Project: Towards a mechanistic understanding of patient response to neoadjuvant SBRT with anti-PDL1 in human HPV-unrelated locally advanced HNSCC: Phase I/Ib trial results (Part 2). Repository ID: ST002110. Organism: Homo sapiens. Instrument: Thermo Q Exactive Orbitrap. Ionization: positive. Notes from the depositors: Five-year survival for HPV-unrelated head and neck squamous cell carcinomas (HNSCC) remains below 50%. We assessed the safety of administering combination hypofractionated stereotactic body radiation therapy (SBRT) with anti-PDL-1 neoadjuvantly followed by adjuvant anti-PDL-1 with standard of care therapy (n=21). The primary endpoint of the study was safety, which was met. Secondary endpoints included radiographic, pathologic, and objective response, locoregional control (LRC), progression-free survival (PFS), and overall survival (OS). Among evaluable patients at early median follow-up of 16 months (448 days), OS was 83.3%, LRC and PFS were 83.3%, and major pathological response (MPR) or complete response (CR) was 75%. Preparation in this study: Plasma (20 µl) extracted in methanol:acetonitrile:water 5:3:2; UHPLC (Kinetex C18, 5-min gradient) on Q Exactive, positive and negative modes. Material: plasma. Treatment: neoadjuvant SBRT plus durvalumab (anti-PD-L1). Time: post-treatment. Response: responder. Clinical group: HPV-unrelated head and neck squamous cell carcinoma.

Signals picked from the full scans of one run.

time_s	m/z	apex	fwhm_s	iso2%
117	258.590	2.4e5	2	-
117	358.294	1.3e5	1	-
117	238.077	1.3e5	2	-
117	859.429	1.3e5	2	-
117	519.243	1.3e5	2	-
117	111.044	1.2e5	2	-
117	478.326	1.2e5	2	-
117	936.541	1.1e5	2	-
117	392.227	1.1e5	2	-
117	364.232	9.5e4	1	-
117	177.091	9.4e4	2	-
117	514.358	8.4e4	2	-
117	330.245	8.1e4	1	-
117	394.295	7.1e4	2	-
117	259.588	6.6e4	1	-
117	135.117	5.3e4	2	-
117	114.516	4.8e4	6	-
117	265.143	4.5e4	3	-
117	171.100	3.9e4	4	-
117	70.492	3.5e4	3	-
118	476.144	3.2e5	2	-
118	273.169	3.7e5	2	-
118	475.146	2.9e5	2	-
118	238.576	2.0e5	2	-
118	136.112	4.7e4	5	-
118	784.584	5.6e5	7	-
118	810.600	4.8e5	8	-
118	786.598	2.7e5	4	-
118	91.006	2.5e5	1	-
118	465.288	1.9e5	2	-
118	808.584	1.7e5	7	-
118	400.196	1.6e5	2	-
118	297.167	1.5e5	1	-
118	275.148	1.3e5	1	-
118	915.563	1.2e5	2	-
118	768.589	1.1e5	5	-
118	129.091	1.1e5	1	-
118	256.190	1.0e5	2	-
118	302.305	9.7e4	2	-
118	470.332	9.5e4	2	-
118	782.567	9.4e4	6	-
118	794.604	9.3e4	3	-
118	836.614	7.5e4	4	-
118	292.175	7.3e4	1	-
118	227.200	7.2e4	2	-
118	396.310	7.2e4	1	-
118	106.957	6.9e4	7	-
118	270.262	6.7e4	2	-
118	812.671	6.5e4	7	-
118	343.787	6.3e4	4	-
118	835.604	6.2e4	3	-
118	834.599	6.2e4	7	-
118	538.308	6.1e4	2	-
118	338.341	5.5e4	2	-
118	814.687	5.5e4	7	-
118	213.196	5.5e4	3	-
118	104.105	5.1e4	4	-
118	759.635	4.9e4	5	-
118	786.655	4.8e4	3	-
118	449.308	4.7e4	2	-
118	112.518	4.6e4	2	-
118	379.079	4.0e4	1	-
118	345.190	3.7e4	2	-
119	343.295	3.1e5	2	-
119	241.107	1.5e5	1	-
119	788.614	1.2e5	7	-
119	214.180	7.5e4	2	-
119	510.392	1.8e4	3	-
119	509.379	1.8e4	3	-
119	290.139	1.3e5	2	-
119	594.311	8.4e4	2	-
119	352.290	6.5e4	3	-
119	785.588	2.8e5	7	-
119	811.604	2.5e5	7	-
119	732.553	2.3e5	7	-
119	544.336	1.7e5	2	-
119	813.683	1.4e5	11	-
119	571.899	1.2e5	2	-
119	343.285	1.1e5	3	-
119	787.603	1.1e5	4	-
119	734.567	1.1e5	2	-
119	401.263	7.2e4	2	-
119	193.122	5.5e4	2	-
119	537.306	5.3e4	1	-
119	310.154	5.1e4	2	-
119	289.641	5.0e4	2	-
119	227.164	4.9e4	1	-
119	706.537	4.3e4	3	-
119	795.609	4.0e4	3	-
119	310.653	3.7e4	2	-
119	767.578	3.3e4	2	-
119	766.573	3.3e4	10	-
119	450.269	3.2e4	2	-
119	391.284	2.4e4	3	-
119	277.201	2.0e4	3	-
119	726.559	2.0e4	7	-
119	837.618	2.0e4	4	-
119	584.276	1.7e4	4	-
119	304.299	3.8e5	1	-
119	331.247	1.8e5	2	-
119	156.138	1.6e5	1	-
119	729.590	1.4e5	7	-
119	372.310	1.4e5	1	-
119	494.295	8.7e4	1	-
119	604.192	7.6e4	1	-
119	401.763	7.2e4	3	-
119	603.194	6.9e4	1	-
119	125.096	4.4e4	3	-
119	407.748	3.3e4	3	-
119	327.216	2.8e4	3	-
119	217.122	2.4e4	1	-
120	258.279	5.7e4	3	-
120	448.305	4.6e4	1	-
121	313.237	4.2e5	2	-
121	295.226	1.3e5	2	-
121	403.232	1.1e5	1	-
121	420.259	1.0e5	1	-
121	398.326	6.9e4	2	-
121	353.229	6.2e4	2	-
121	744.587	7.8e3	6	-
121	424.341	3.4e5	1	-
121	429.247	1.8e5	1	-
121	272.258	6.6e4	1	-
121	492.316	5.6e4	1	-
121	256.299	4.1e4	2	-
121	821.494	1.7e4	7	-
121	773.588	1.6e4	3	-
121	69.045	1.5e4	4	-
121	799.667	1.5e4	2	-
121	796.617	1.5e4	4	-
121	69.070	1.4e4	1	-
121	235.913	1.0e4	2	-
121	480.344	3.6e4	4	-
121	136.022	2.9e4	2	-
121	587.305	2.7e4	1	-
122	228.196	2.3e5	2	-
122	622.343	1.8e5	2	-
122	627.298	9.8e4	1	-
122	138.055	6.0e4	1	-
122	250.177	2.0e4	2	-
122	252.123	4.3e4	1	-
122	597.287	5.0e5	1	8
122	575.305	4.4e5	1	-
122	526.264	6.6e4	1	-
122	463.231	5.3e4	1	-
122	632.224	2.1e4	1	-
122	481.348	1.5e4	3	-
123	432.310	4.7e4	2	-
123	467.347	2.5e4	2	-
123	414.299	2.3e4	2	-
123	378.240	1.8e4	2	-
123	400.342	1.0e5	2	-
123	279.093	5.5e4	2	-
123	472.303	1.6e4	3	-
123	332.331	4.7e4	2	-
123	402.357	2.7e4	2	-
123	283.237	2.0e4	2	-
124	426.357	1.9e5	2	-
124	90.507	1.3e4	3	-
124	548.371	6.7e3	2	-
124	450.321	1.1e5	3	-
124	251.127	6.0e4	1	-
124	299.182	7.7e3	3	-
125	650.374	2.0e5	2	-
125	655.329	1.3e5	2	9
125	746.568	6.6e3	5	-
125	778.421	9.5e4	2	-
125	783.376	7.1e4	2	-
125	780.551	5.4e4	7	-
125	725.556	4.1e4	9	-
125	225.196	4.0e4	2	-
125	822.492	1.6e4	2	-
125	806.566	1.5e4	7	-
125	846.506	7.9e3	4	-
125	872.521	7.5e3	3	-
125	294.227	7.3e3	4	-
125	235.913	6.8e3	4	-
125	74.060	6.8e3	2	-
125	112.021	1.7e4	2	-
125	186.008	1.0e4	4	-
125	833.586	9.6e3	3	-
125	765.495	9.5e3	4	-
125	793.591	7.1e3	3	-
126	158.154	1.5e5	2	-
126	209.153	4.5e4	2	-
126	371.326	2.4e4	2	-
127	432.237	4.2e5	2	-
127	415.211	4.2e5	2	-
127	437.193	1.7e5	2	-
127	111.519	1.0e5	2	-
127	286.143	4.3e4	1	-
127	820.490	3.3e4	6	-
127	233.914	1.1e4	4	-
127	811.408	4.9e4	1	-
127	807.455	2.8e4	2	-
128	197.165	1.0e5	2	-
128	111.020	4.4e4	7	-
129	437.193	9.9e4	2	-
129	453.166	2.5e4	3	-
129	413.034	7.5e4	1	81
129	332.067	6.1e4	1	-
129	212.201	5.9e4	1	-
129	432.237	5.0e4	2	-
129	869.449	4.2e4	1	-
129	251.101	3.2e4	1	-
129	334.066	2.3e4	1	-
129	281.138	1.6e4	3	-
129	131.956	1.4e4	12	-
130	423.198	3.0e4	1	-
131	81.045	4.8e4	3	-
131	113.071	3.8e4	3	-
131	129.957	2.3e4	3	-
131	111.522	8.6e3	3	-
132	430.377	3.4e4	4	-
132	447.382	1.6e4	2	-
132	820.490	3.7e4	4	-
132	428.372	1.2e4	5	-
132	102.091	9.6e3	6	-
134	609.287	8.9e4	1	-
134	604.332	6.0e4	2	-
134	281.164	3.8e4	3	-
134	144.931	1.9e4	5	-
134	429.372	6.3e4	1	-
134	148.987	3.1e4	4	-
134	781.554	2.8e4	4	-
134	145.023	2.2e4	8	-
134	121.974	1.8e4	3	-
134	236.998	1.6e4	4	-
134	284.331	1.6e4	5	-
134	145.041	1.6e4	10	-
134	86.096	1.4e4	6	-
134	106.951	1.1e4	8	-
134	219.872	1.3e4	3	-
134	212.969	1.2e4	8	-
135	446.274	2.8e5	1	-
135	451.229	2.5e5	1	-
135	429.247	9.1e4	1	-
135	474.305	4.7e4	2	-
136	74.060	7.5e3	3	-
136	104.959	7.6e4	5	-
136	429.372	6.9e4	1	-
136	131.962	5.4e4	11	-
136	221.870	1.8e4	9	-
136	88.076	7.3e3	2	-
137	97.076	1.3e4	6	-
137	254.907	1.1e4	4	-
137	141.983	7.7e3	3	-
138	81.045	1.3e4	2	-
139	637.319	3.2e5	1	-
139	632.363	1.6e5	2	-
139	653.292	5.2e4	1	-
139	107.967	1.0e4	3	-
139	660.394	3.3e4	1	-
139	788.613	2.2e4	5	-
139	104.952	2.2e4	5	-
139	171.993	1.7e4	8	-
139	84.057	1.2e4	5	-
139	147.977	3.7e5	16	-
139	158.998	2.1e5	11	-
139	171.943	1.0e5	15	-
139	820.490	3.2e4	5	-
140	226.951	1.7e4	10	-
140	526.291	1.7e4	3	-
140	125.090	9.4e3	3	-
140	82.945	4.1e4	12	-
140	129.957	3.2e4	7	-
140	186.008	2.9e4	8	-
140	188.007	1.4e4	3	-
140	173.941	5.1e4	14	-
140	133.960	2.6e4	9	-
140	822.499	2.5e4	4	-
140	131.956	2.0e4	9	-
140	768.588	1.8e4	5	-
140	821.494	1.7e4	7	-
140	216.922	1.6e4	3	-
140	284.331	1.4e4	4	-
140	127.953	1.1e4	8	-
140	705.581	1.1e4	5	-
140	254.907	1.0e4	3	-
141	219.872	2.0e4	5	-
141	102.947	8.0e3	8	-
142	90.977	6.3e4	14	-
142	230.247	1.1e4	3	-
142	111.521	6.6e3	2	-
142	121.974	2.9e4	2	-
142	266.890	1.0e4	4	-
142	158.964	2.1e4	5	-
142	132.531	1.3e4	3	-
144	188.007	1.5e4	3	-
144	824.504	8.4e3	6	-
144	129.958	3.6e4	7	-
144	502.292	3.3e4	2	-
144	304.299	1.8e4	5	-
144	524.274	1.3e4	3	-
144	147.031	1.2e4	5	-
145	665.350	4.9e5	1	9
145	660.395	2.6e5	1	-
145	102.128	7.8e4	9	-
145	688.426	3.6e4	1	-
145	145.127	2.1e4	7	-
145	144.930	1.6e4	6	-
145	122.096	1.1e4	4	-
145	643.368	3.5e4	1	-
145	496.338	1.4e4	4	-
145	284.330	1.2e4	4	-
146	80.948	1.2e5	32	-
146	132.003	2.2e4	14	-
146	185.114	1.3e4	6	-
146	111.522	6.9e3	5	-
146	148.987	1.7e4	8	-
146	327.250	1.6e4	2	-
146	144.924	1.5e4	5	-
146	322.295	1.3e4	3	-
146	123.971	1.2e4	8	-
146	107.967	1.2e4	5	-
147	780.550	1.3e5	27	-
147	726.559	1.6e4	6	-
147	138.906	1.0e4	6	-
147	812.669	5.4e3	2	-
147	354.285	4.8e3	2	-
147	488.321	1.5e4	2	-
147	493.276	1.2e4	2	-
147	145.040	1.1e4	7	-
147	216.922	1.0e4	4	-
147	814.686	9.5e3	4	-
147	103.131	6.9e3	4	-
148	307.273	1.7e4	2	-
148	236.998	2.8e4	30	-
148	851.439	2.6e4	2	-
148	838.508	1.7e4	6	-
148	705.581	1.6e4	6	-
148	768.588	1.5e4	6	-
148	796.525	1.2e4	4	-
148	786.654	8.0e3	6	-
148	136.022	7.0e3	3	-
148	217.104	6.9e3	10	-
148	725.556	3.8e4	5	-
149	522.354	4.8e3	10	-
149	338.341	2.6e5	3	3
149	754.059	6.5e3	2	-
150	744.552	3.8e3	4	-
151	88.112	3.1e4	37	-
151	96.922	9.1e3	2	-
151	144.837	8.6e3	6	-
151	478.292	3.2e4	5	-
151	145.034	8.8e3	6	-
151	794.566	8.2e3	20	-
152	500.273	1.3e4	5	-
152	542.323	1.3e4	4	-
152	139.915	1.0e4	3	-
152	767.576	6.3e3	9	-
152	226.951	5.6e3	3	-
152	106.951	3.7e3	4	-
152	132.035	8.7e3	5	-
152	203.933	6.8e3	15	-
152	408.247	4.2e3	3	-
152	82.945	3.7e4	17	-
152	654.331	2.7e4	2	-
152	104.107	1.6e4	3	-
152	637.305	1.6e4	2	-
152	162.907	7.9e3	14	-
153	140.068	5.2e3	10	-
154	113.017	8.8e3	22	-
154	90.507	8.2e3	11	-
154	717.588	4.8e3	4	-
154	807.634	4.1e3	9	-
155	729.590	1.8e4	14	-
155	822.496	8.7e3	3	-
155	735.571	8.7e3	3	-
155	743.575	5.2e3	5	-
155	727.564	4.9e3	14	-
155	835.665	4.8e3	16	-
155	216.922	4.2e3	12	-
155	758.569	4.8e5	37	-
155	703.574	1.6e5	24	-
155	84.064	8.4e4	8	-
155	782.566	7.7e4	38	-
155	86.096	2.1e4	25	-
155	174.957	1.7e4	34	-
155	84.057	1.5e4	21	-
155	332.330	1.4e4	3	-
155	796.581	1.1e4	3	-
155	766.572	1.1e4	9	-
155	764.521	1.0e4	3	-
155	111.522	9.9e3	9	-
155	184.073	9.0e3	20	-
155	840.523	8.6e3	4	-
155	182.022	8.0e3	3	-
155	812.671	7.8e3	9	-
155	133.530	7.3e3	28	-
155	763.594	7.1e3	6	-
155	771.572	6.1e3	5	-
155	133.960	6.0e3	4	-
155	781.051	5.7e3	5	-
155	756.550	5.2e3	11	-
155	140.991	4.8e3	33	-
155	822.540	4.7e3	5	-
155	864.523	4.4e3	13	-
155	753.556	3.9e3	6	-
155	706.587	3.8e3	8	-
